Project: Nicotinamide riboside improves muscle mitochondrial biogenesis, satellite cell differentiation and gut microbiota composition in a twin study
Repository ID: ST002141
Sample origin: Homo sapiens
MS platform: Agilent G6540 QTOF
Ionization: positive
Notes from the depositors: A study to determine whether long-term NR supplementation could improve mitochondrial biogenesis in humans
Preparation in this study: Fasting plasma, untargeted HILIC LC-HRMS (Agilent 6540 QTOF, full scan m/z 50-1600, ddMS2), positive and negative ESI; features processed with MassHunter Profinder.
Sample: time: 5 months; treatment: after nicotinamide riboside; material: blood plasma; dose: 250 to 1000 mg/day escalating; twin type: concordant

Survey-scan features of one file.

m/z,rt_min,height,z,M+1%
181.169,3.20,4.9e2,-,-
672.530,3.20,4.4e2,-,-
348.238,3.20,4.2e2,-,-
513.416,3.21,5.6e2,-,-
206.191,3.21,4.7e2,-,-
133.077,3.21,4.6e2,-,-
440.381,3.21,4.1e2,-,-
62.929,3.21,4.0e2,-,-
410.347,3.21,4.0e2,-,-
236.939,3.21,3.9e2,-,-
60.081,3.22,7.1e2,-,-
158.067,3.22,6.3e2,-,-
407.236,3.22,6.0e2,-,-
378.327,3.22,6.0e2,-,-
333.302,3.22,5.2e2,-,-
391.286,3.22,4.3e2,-,-
746.563,3.22,4.0e2,-,-
575.492,3.23,9.0e2,-,-
658.505,3.23,8.0e2,-,-
226.105,3.23,7.9e2,-,-
199.132,3.24,5.4e2,-,-
227.155,3.25,6.5e2,-,-
708.496,3.25,4.2e2,-,-
251.154,3.25,3.7e2,-,-
190.911,3.26,9.7e2,-,-
336.309,3.26,7.1e2,-,-
195.184,3.26,6.3e2,-,-
230.187,3.26,5.6e2,-,-
200.128,3.26,4.4e2,-,-
358.835,3.27,1.3e3,-,-
701.409,3.27,1.1e3,1,49
266.152,3.27,1.0e3,-,-
422.302,3.27,8.1e2,-,-
274.873,3.27,7.9e2,-,-
466.292,3.27,7.7e2,-,-
183.005,3.28,1.1e3,-,-
694.680,3.28,8.9e2,-,-
610.720,3.28,7.6e2,-,-
376.299,3.28,6.8e2,-,-
442.796,3.28,5.7e2,-,-
181.133,3.28,4.5e2,-,-
603.522,3.28,3.9e2,-,-
189.052,3.29,1.1e3,-,-
546.729,3.29,1.0e3,-,-
156.042,3.30,1.4e3,-,-
1050.490,3.30,1.3e3,-,-
714.648,3.30,1.1e3,-,-
1090.475,3.30,8.6e2,1,65
561.373,3.30,6.9e2,1,42
1220.410,3.30,4.5e2,-,-
576.493,3.30,3.8e2,-,-
1130.455,3.31,1.8e3,-,-
1298.377,3.31,1.6e3,1,55
1466.298,3.31,1.2e3,1,44
1382.339,3.31,1.1e3,1,94
1005.514,3.31,1.0e3,1,66
798.610,3.31,9.5e2,-,-
1047.496,3.31,9.4e2,-,-
591.384,3.31,8.9e2,1,43
1342.359,3.31,8.8e2,1,57
1174.434,3.31,8.1e2,-,-
1553.262,3.31,7.2e2,1,143
1426.313,3.31,7.2e2,-,-
1428.317,3.31,6.0e2,-,-
1425.316,3.31,5.0e2,-,-
1216.415,3.32,2.2e3,-,-
1218.413,3.32,1.1e3,-,-
401.265,3.32,1.0e3,1,31
882.566,3.32,9.4e2,-,-
1259.396,3.32,9.1e2,-,-
1385.337,3.32,8.6e2,1,118
635.411,3.32,7.5e2,-,-
921.551,3.32,7.0e2,-,-
504.335,3.32,6.3e2,-,-
1511.278,3.32,5.9e2,-,-
630.687,3.32,5.9e2,-,-
460.309,3.32,5.7e2,-,-
1257.402,3.32,5.0e2,2,76
1593.235,3.32,4.7e2,1,111
665.422,3.32,4.6e2,-,-
1303.369,3.32,4.3e2,1,128
1048.494,3.33,2.3e3,1,36
1300.377,3.33,1.9e3,-,-
371.255,3.33,1.7e3,-,-
1468.297,3.33,1.5e3,1,55
445.290,3.33,1.2e3,-,-
1089.471,3.33,8.8e2,-,-
577.369,3.33,7.9e2,-,-
1215.419,3.33,7.4e2,-,-
1509.289,3.33,6.9e2,-,-
1257.389,3.33,6.9e2,1,116
1004.512,3.33,6.1e2,-,-
621.394,3.33,5.4e2,-,-
605.400,3.33,5.1e2,-,-
1596.232,3.33,4.9e2,-,-
490.318,3.33,4.0e2,-,-
66.798,3.33,4.0e2,-,-
920.550,3.33,4.0e2,-,-
429.296,3.34,1.5e3,-,-
1552.258,3.34,1.2e3,-,-
1173.434,3.34,9.5e2,-,-
546.723,3.34,6.8e2,-,-
1551.260,3.34,5.8e2,-,-
1341.349,3.34,5.7e2,-,-
462.761,3.34,5.2e2,-,-
1048.997,3.34,4.4e2,2,187
460.766,3.35,2.3e3,-,-
1384.338,3.35,2.1e3,-,-
1302.375,3.35,1.3e3,-,-
1131.454,3.35,1.1e3,-,-
966.530,3.35,1.1e3,-,-
294.843,3.35,7.4e2,-,-
1427.315,3.35,5.5e2,-,-
1090.969,3.35,5.1e2,-,-
126.921,3.35,4.8e2,-,-
1471.297,3.35,4.3e2,1,92
1088.473,3.35,4.0e2,-,-
1554.756,3.35,3.8e2,-,-
503.333,3.36,1.6e3,-,-
547.359,3.36,1.3e3,1,49
376.806,3.36,1.2e3,-,-
473.322,3.36,9.4e2,1,38
1301.375,3.36,8.5e2,-,-
357.240,3.36,8.4e2,-,-
881.574,3.36,6.0e2,-,-
1387.335,3.36,4.6e2,-,-
1132.945,3.36,4.5e2,-,-
459.307,3.37,2.1e3,-,-
196.073,3.37,1.5e3,-,-
489.317,3.37,1.4e3,-,-
385.271,3.37,1.2e3,-,-
533.343,3.37,8.5e2,-,-
1217.412,3.37,8.1e2,-,-
416.283,3.37,7.6e2,-,-
797.610,3.37,5.1e2,-,-
1556.249,3.37,4.9e2,-,-
80.993,3.38,1.3e3,-,-
517.348,3.38,8.8e2,-,-
233.078,3.38,8.5e2,-,-
679.435,3.38,4.1e2,-,-
280.818,3.39,1.8e3,-,-
189.052,3.40,1.0e3,-,-
372.259,3.40,5.9e2,-,-
461.305,3.40,4.5e2,-,-
158.118,3.41,1.9e3,-,-
130.159,3.41,1.8e3,-,-
139.123,3.41,1.0e3,-,-
199.129,3.41,4.7e2,-,-
1008.077,3.42,2.2e3,-,-
819.713,3.42,1.7e3,-,-
840.641,3.42,1.7e3,-,-
838.644,3.42,1.6e3,-,-
836.647,3.42,1.5e3,-,-
859.571,3.42,1.5e3,-,-
198.128,3.42,1.4e3,-,-
817.715,3.42,1.3e3,-,-
863.567,3.42,1.2e3,-,-
857.577,3.42,1.1e3,-,-
483.408,3.42,1.1e3,-,-
842.640,3.42,1.1e3,-,-
382.379,3.42,1.0e3,-,-
834.648,3.42,9.0e2,-,-
364.342,3.42,8.0e2,-,-
844.639,3.42,5.8e2,-,-
1305.804,3.42,5.2e2,-,-
858.214,3.42,5.1e2,-,-
114.066,3.42,4.7e2,-,-
856.214,3.42,4.0e2,-,-
266.222,3.42,3.9e2,-,-
1006.079,3.43,2.3e3,-,-
338.688,3.43,2.2e3,-,-
376.298,3.43,1.7e3,-,-
1010.074,3.43,1.7e3,-,-
125.107,3.43,1.4e3,-,-
1004.079,3.43,1.4e3,-,-
1012.071,3.43,1.3e3,-,-
710.352,3.43,1.2e3,-,-
815.718,3.43,1.2e3,-,-
708.351,3.43,1.1e3,-,-
634.419,3.43,1.0e3,-,-
987.148,3.43,1.0e3,-,-
558.488,3.43,9.7e2,-,-
966.215,3.43,9.6e2,-,-
712.347,3.43,9.5e2,-,-
784.281,3.43,9.1e2,-,-
782.282,3.43,8.5e2,-,-
527.434,3.43,8.4e2,-,-
943.294,3.43,7.6e2,-,-
166.086,3.43,7.3e2,-,-
798.781,3.43,7.1e2,-,-
143.118,3.43,6.5e2,-,-
377.324,3.43,6.4e2,-,-
1014.067,3.43,6.1e2,-,-
786.276,3.43,6.1e2,-,-
122.081,3.43,5.6e2,-,-
949.282,3.43,5.2e2,-,-
490.546,3.43,4.9e2,-,-
556.492,3.43,4.1e2,-,-
333.298,3.43,3.7e2,-,-
188.826,3.44,2.2e3,-,-
